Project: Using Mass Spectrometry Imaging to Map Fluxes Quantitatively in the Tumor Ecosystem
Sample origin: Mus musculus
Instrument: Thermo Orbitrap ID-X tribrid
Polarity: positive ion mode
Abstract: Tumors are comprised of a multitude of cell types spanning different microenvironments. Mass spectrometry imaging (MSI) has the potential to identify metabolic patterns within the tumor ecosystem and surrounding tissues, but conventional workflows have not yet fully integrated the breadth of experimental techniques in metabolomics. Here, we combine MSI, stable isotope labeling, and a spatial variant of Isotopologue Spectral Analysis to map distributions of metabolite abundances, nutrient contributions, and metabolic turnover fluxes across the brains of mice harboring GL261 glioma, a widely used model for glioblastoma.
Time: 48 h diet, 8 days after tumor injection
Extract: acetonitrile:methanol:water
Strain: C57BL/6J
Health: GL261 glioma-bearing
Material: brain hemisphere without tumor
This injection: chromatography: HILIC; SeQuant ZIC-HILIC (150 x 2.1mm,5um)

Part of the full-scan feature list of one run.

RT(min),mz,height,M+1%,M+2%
13.39,84.911,8.5e3,-,-
13.39,299.959,8.2e3,-,-
13.39,139.123,6.4e3,-,-
13.39,86.909,5.2e3,-,-
13.39,123.100,5.2e3,-,-
13.39,224.906,5.1e3,-,-
13.39,113.107,4.7e3,-,-
13.39,124.059,3.5e3,-,-
13.42,356.856,4.3e4,-,-
13.42,396.849,2.0e4,-,-
13.42,462.820,1.2e4,-,-
13.42,440.839,9.5e3,-,-
13.42,524.821,6.9e3,-,-
13.42,290.879,6.2e3,-,-
13.42,418.857,5.9e3,-,-
13.42,252.890,5.1e3,-,-
13.42,281.948,4.1e3,-,-
13.42,257.948,3.9e3,-,-
13.42,162.929,2.5e3,-,-
13.45,184.920,3.8e4,-,-
13.45,280.873,3.6e4,-,-
13.45,302.855,3.0e4,-,-
13.45,342.847,1.6e4,-,-
13.45,412.823,1.3e4,-,-
13.45,200.893,1.0e4,-,-
13.45,72.081,8.2e3,-,-
13.45,190.107,7.7e3,-,-
13.45,83.060,5.6e3,-,-
13.45,334.874,3.9e3,-,-
13.45,132.077,3.5e3,-,-
13.45,126.091,2.4e3,-,-
13.48,306.858,3.8e4,-,-
13.48,258.891,3.1e4,-,-
13.48,372.830,2.6e4,-,-
13.48,84.911,2.0e4,-,-
13.48,193.998,1.9e4,-,-
13.48,318.829,1.7e4,-,-
13.48,388.804,1.6e4,-,-
13.48,88.076,7.8e3,-,-
13.48,268.864,6.9e3,-,-
13.48,103.075,6.3e3,-,-
13.48,130.966,4.6e3,-,-
13.48,99.055,4.4e3,-,-
13.48,296.888,4.2e3,-,-
13.48,250.046,4.1e3,-,-
13.48,173.081,3.7e3,-,-
13.48,456.837,3.6e3,-,-
13.48,144.066,3.4e3,-,-
13.48,109.076,3.2e3,-,-
13.48,209.069,2.6e3,-,-
13.52,236.909,4.8e4,-,-
13.52,322.832,3.6e4,-,-
13.52,200.894,3.3e4,-,-
13.52,296.847,3.0e4,-,-
13.52,78.956,2.5e4,-,-
13.52,94.929,2.1e4,-,-
13.52,404.778,1.4e4,-,-
13.52,374.795,9.0e3,-,-
13.52,324.830,7.2e3,-,-
13.52,112.051,6.8e3,-,-
13.52,202.892,5.1e3,-,-
13.52,277.095,4.6e3,-,-
13.52,78.955,4.3e3,-,-
13.52,336.801,4.1e3,-,-
13.52,298.845,3.8e3,-,-
13.52,84.044,3.5e3,-,-
13.52,156.102,2.9e3,-,-
13.52,69.034,2.5e3,-,-
13.52,75.055,2.3e3,-,-
13.52,111.080,2.3e3,-,-
13.55,282.840,5.5e4,-,-
13.55,274.865,4.9e4,-,-
13.55,312.821,3.3e4,-,-
13.55,338.806,3.0e4,-,-
13.55,334.803,1.9e4,-,-
13.55,420.752,1.4e4,-,-
13.55,229.047,1.4e4,-,-
13.55,284.838,1.3e4,-,-
13.55,390.769,7.8e3,-,-
13.55,114.091,7.2e3,-,-
13.55,314.819,7.2e3,-,-
13.55,382.796,6.7e3,-,-
13.55,276.863,6.5e3,-,-
13.55,340.804,6.4e3,-,-
13.55,158.154,6.2e3,-,-
13.55,252.878,5.7e3,-,-
13.55,123.100,5.1e3,-,-
13.55,482.752,4.7e3,-,-
13.55,145.985,4.7e3,-,-
13.55,422.750,4.3e3,-,-
13.55,520.708,4.1e3,-,-
13.55,534.716,4.0e3,-,-
13.55,434.759,3.6e3,-,-
13.55,582.708,3.3e3,-,-
13.55,315.084,3.1e3,-,-
13.55,206.154,2.8e3,-,-
13.55,634.672,2.6e3,-,-
13.58,354.780,3.4e4,-,-
13.58,216.868,3.1e4,-,-
13.58,350.777,2.2e4,-,-
13.58,300.812,1.9e4,-,-
13.58,160.898,1.1e4,-,-
13.58,218.866,6.4e3,-,-
13.58,450.733,6.2e3,-,-
13.58,498.727,6.0e3,-,-
13.58,83.060,5.4e3,-,-
13.58,105.045,5.2e3,-,-
13.58,290.833,4.7e3,-,-
13.58,297.922,2.7e3,-,-
13.58,636.638,2.3e3,-,-
13.58,222.149,2.2e3,-,-
13.58,312.815,2.1e3,-,-
13.62,232.842,2.6e4,-,-
13.62,88.112,1.3e4,-,-
13.62,356.778,1.1e4,-,-
13.62,436.726,9.0e3,-,-
13.62,398.770,8.0e3,-,-
13.62,312.862,7.1e3,-,-
13.62,115.087,4.1e3,-,-
13.62,400.768,3.8e3,-,-
13.62,125.071,3.6e3,-,-
13.62,550.689,3.6e3,-,-
13.62,500.724,3.0e3,-,-
13.62,178.879,2.9e3,-,-
13.62,216.864,2.8e3,-,-
13.62,492.692,2.6e3,-,-
13.62,798.595,2.4e3,-,-
13.65,158.961,4.3e4,-,-
13.65,96.928,4.3e4,-,-
13.65,178.872,3.9e4,4,28
13.65,370.754,3.2e4,-,-
13.65,316.786,3.0e4,-,-
13.65,176.967,2.1e4,-,-
13.65,414.744,1.4e4,-,-
13.65,372.752,1.4e4,-,-
13.65,252.879,1.3e4,-,-
13.65,330.793,1.3e4,-,-
13.65,96.927,1.1e4,-,-
13.65,94.928,9.4e3,-,-
13.65,290.834,8.0e3,-,-
13.65,452.700,7.6e3,-,-
13.65,234.840,7.5e3,-,-
13.65,422.717,6.8e3,-,-
13.65,428.751,5.9e3,-,-
13.65,298.808,5.8e3,-,-
13.65,576.701,5.3e3,-,-
13.65,676.657,5.3e3,-,-
13.65,536.682,4.7e3,-,-
13.65,318.784,4.7e3,-,-
13.65,560.727,4.4e3,-,-
13.65,598.683,4.1e3,-,-
13.65,476.745,4.1e3,-,-
13.65,660.683,3.9e3,-,-
13.65,438.724,3.9e3,-,-
13.65,110.060,3.9e3,-,-
13.65,614.657,3.7e3,-,-
13.65,277.972,3.5e3,-,-
13.65,86.096,3.5e3,-,-
13.65,96.044,3.2e3,-,-
13.65,374.750,3.0e3,-,-
13.65,698.639,2.9e3,-,-
13.65,232.838,2.9e3,-,-
13.65,203.231,2.8e3,-,-
13.65,250.843,2.7e3,-,-
13.65,628.664,2.5e3,-,-
13.65,376.788,2.2e3,-,-
13.65,580.671,2.2e3,-,-
13.68,328.795,4.7e4,-,-
13.68,292.837,1.6e4,-,-
13.68,254.881,1.6e4,-,-
13.68,146.979,1.2e4,-,-
13.68,514.700,9.3e3,-,-
13.68,516.698,4.6e3,-,-
13.68,416.742,4.5e3,-,-
13.68,113.107,4.4e3,-,-
13.68,552.656,4.0e3,-,-
13.68,454.698,4.0e3,-,-
13.68,234.872,3.9e3,-,-
13.68,566.663,3.6e3,-,-
13.68,350.818,3.3e3,-,-
13.68,370.746,2.9e3,-,-
13.68,650.646,2.7e3,-,-
13.68,430.750,2.7e3,-,-
13.68,578.699,2.6e3,-,-
13.68,678.654,2.6e3,-,-
13.68,616.654,2.6e3,-,-
13.68,760.638,2.3e3,-,-
13.68,490.751,2.2e3,-,-
13.68,504.663,2.1e3,-,-
13.72,366.751,2.0e4,-,-
13.72,130.159,1.3e4,-,-
13.72,466.707,8.2e3,-,-
13.72,114.091,8.2e3,-,-
13.72,368.749,7.9e3,-,-
13.72,315.933,7.5e3,-,-
13.72,178.975,6.7e3,-,-
13.72,468.705,3.9e3,-,-
13.72,273.922,3.9e3,-,-
13.72,113.071,3.8e3,-,-
13.72,84.044,3.6e3,-,-
